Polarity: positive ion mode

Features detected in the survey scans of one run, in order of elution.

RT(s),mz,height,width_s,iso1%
3,135.953,1.2e1,5,-
4,129.046,7.1e0,4,-
5,154.986,1.5e1,4,-
5,118.942,9.6e0,4,-
5,304.862,4.5e0,2,-
5,129.054,3.0e0,4,-
6,257.051,2.0e0,4,-
6,102.012,7.1e0,10,-
7,110.970,2.0e0,5,-
7,113.969,3.2e1,7,-
8,145.003,2.0e0,4,-
9,186.960,4.8e1,6,-
9,143.961,3.2e1,7,-
10,139.964,2.1e1,3,-
10,102.087,6.1e0,4,-
11,157.031,7.1e0,2,-
12,140.966,9.1e0,3,-
13,149.944,1.6e1,5,-
13,106.988,5.1e0,5,-
13,115.114,4.1e0,2,-
13,112.014,3.0e0,2,-
14,111.026,1.8e1,7,-
14,129.045,1.0e1,4,-
14,165.061,3.0e0,5,-
14,193.927,1.3e1,5,-
16,142.592,2.0e0,4,-
16,186.961,4.5e1,5,-
16,129.036,8.1e0,4,-
16,160.961,4.1e0,3,-
17,146.937,5.1e0,2,-
17,125.980,5.1e0,3,-
17,163.971,3.0e0,4,-
17,114.966,9.1e0,4,-
18,102.008,6.1e0,6,-
18,171.163,3.0e0,4,-
18,139.017,1.1e1,3,-
18,107.072,3.0e0,3,-
19,414.717,5.1e0,4,-
19,105.964,5.1e0,5,-
19,147.043,4.0e0,5,-
